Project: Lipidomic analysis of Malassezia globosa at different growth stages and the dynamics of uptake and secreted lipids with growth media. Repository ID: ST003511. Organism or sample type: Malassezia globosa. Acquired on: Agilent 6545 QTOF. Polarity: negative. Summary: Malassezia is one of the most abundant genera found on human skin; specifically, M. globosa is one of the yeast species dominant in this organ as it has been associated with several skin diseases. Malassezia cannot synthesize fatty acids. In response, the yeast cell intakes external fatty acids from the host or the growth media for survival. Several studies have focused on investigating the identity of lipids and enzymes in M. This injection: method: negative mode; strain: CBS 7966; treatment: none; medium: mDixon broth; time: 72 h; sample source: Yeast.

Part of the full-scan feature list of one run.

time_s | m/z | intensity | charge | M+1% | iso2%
555 | 218.015 | 9.2e2 | - | - | -
555 | 125.899 | 1.8e3 | - | - | -
556 | 220.028 | 9.5e2 | - | - | -
556 | 827.179 | 1.3e3 | 1 | 71 | 44
556 | 757.172 | 1.2e3 | 1 | 77 | -
557 | 810.186 | 2.2e3 | - | - | -
557 | 826.182 | 1.2e3 | - | - | -
557 | 809.191 | 9.8e2 | - | - | -
557 | 855.191 | 1.1e3 | 1 | 70 | 47
557 | 485.316 | 9.8e2 | - | - | -
557 | 713.185 | 2.2e3 | 1 | 73 | 47
557 | 787.169 | 1.1e3 | - | - | -
558 | 174.829 | 1.1e3 | - | - | -
559 | 457.300 | 9.2e2 | - | - | -
560 | 104.001 | 9.6e2 | - | - | -
560 | 429.286 | 1.7e3 | 1 | 40 | -
561 | 983.995 | 1.1e3 | - | - | -
561 | 245.030 | 1.0e3 | - | - | -
561 | 191.017 | 1.2e3 | - | - | -
561 | 669.512 | 1.1e3 | 1 | 49 | -
562 | 232.013 | 2.3e3 | - | - | -
563 | 234.026 | 1.3e3 | - | - | -
563 | 202.999 | 1.1e3 | - | - | -
565 | 262.039 | 9.5e2 | - | - | -
565 | 132.013 | 1.7e3 | - | - | -
565 | 805.985 | 1.1e3 | - | - | -
565 | 159.023 | 1.1e3 | - | - | -
566 | 207.011 | 1.0e3 | - | - | -
566 | 142.925 | 9.3e2 | - | - | -
567 | 103.002 | 1.7e3 | - | - | -
567 | 116.928 | 1.4e3 | - | - | -
568 | 190.019 | 1.3e3 | - | - | -
569 | 112.007 | 1.6e3 | - | - | -
569 | 104.021 | 1.1e3 | - | - | -
570 | 220.028 | 1.4e3 | - | - | -
571 | 231.013 | 1.6e3 | - | - | -
571 | 429.285 | 1.1e3 | - | - | -
571 | 247.024 | 1.8e3 | - | - | -
572 | 156.014 | 1.8e3 | - | - | -
572 | 107.025 | 1.2e3 | - | - | -
572 | 753.123 | 1.1e3 | - | - | -
572 | 177.017 | 1.1e3 | - | - | -
573 | 146.012 | 1.8e3 | - | - | -
573 | 159.021 | 1.1e3 | - | - | -
573 | 182.989 | 1.7e3 | - | - | -
573 | 693.158 | 1.7e3 | 1 | 61 | 44
574 | 489.317 | 1.1e3 | - | - | -
575 | 143.901 | 1.7e3 | - | - | -
575 | 284.269 | 9.4e2 | - | - | -
576 | 249.021 | 1.9e3 | - | - | -
576 | 255.234 | 1.3e3 | - | - | -
578 | 248.025 | 2.1e3 | - | - | -
579 | 193.011 | 1.0e3 | - | - | -
580 | 754.124 | 9.9e2 | 1 | 61 | -
580 | 160.010 | 9.6e2 | - | - | -
580 | 899.201 | 2.0e3 | - | - | -
580 | 870.189 | 1.7e3 | - | - | -
580 | 914.198 | 1.1e3 | - | - | -
580 | 901.199 | 1.6e3 | 1 | 47 | 33
580 | 803.198 | 1.1e3 | - | - | -
580 | 830.195 | 1.1e3 | 1 | 65 | -
580 | 915.196 | 1.1e3 | - | - | -
580 | 829.195 | 1.0e3 | - | - | -
581 | 898.202 | 1.1e3 | - | - | -
581 | 149.009 | 1.1e3 | - | - | -
581 | 916.195 | 1.1e3 | 1 | 93 | 55
581 | 804.201 | 9.7e2 | 1 | 54 | -
581 | 224.029 | 9.2e2 | - | - | -
581 | 900.200 | 1.4e3 | - | - | -
581 | 313.079 | 1.0e3 | - | - | -
582 | 206.015 | 1.1e3 | - | - | -
583 | 104.997 | 1.6e3 | - | - | -
584 | 177.002 | 9.5e2 | - | - | -
586 | 191.015 | 1.7e3 | - | - | -
586 | 143.901 | 1.5e3 | - | - | -
587 | 125.899 | 1.1e3 | - | - | -
588 | 220.028 | 9.3e2 | - | - | -
589 | 955.971 | 1.9e3 | - | - | -
589 | 231.013 | 1.0e3 | - | - | -
590 | 245.029 | 1.0e3 | - | - | -
590 | 134.894 | 1.0e3 | - | - | -
590 | 189.022 | 9.2e2 | - | - | -
591 | 113.003 | 1.9e3 | - | - | -
592 | 177.001 | 9.9e2 | - | - | -
593 | 218.928 | 1.1e3 | - | - | -
595 | 206.014 | 1.1e3 | - | - | -
596 | 156.014 | 1.5e3 | - | - | -
596 | 116.929 | 1.0e3 | - | - | -
597 | 133.010 | 2.3e3 | - | - | -
597 | 558.335 | 1.1e3 | - | - | -
598 | 207.011 | 1.2e3 | - | - | -
600 | 103.002 | 1.6e3 | - | - | -
600 | 255.234 | 1.0e3 | - | - | -
600 | 159.020 | 9.1e2 | - | - | -
601 | 175.021 | 1.7e3 | - | - | -
603 | 107.025 | 1.3e3 | - | - | -
603 | 128.002 | 1.2e3 | - | - | -
603 | 173.010 | 1.1e3 | - | - | -
604 | 230.015 | 1.2e3 | - | - | -
605 | 218.929 | 1.4e3 | - | - | -
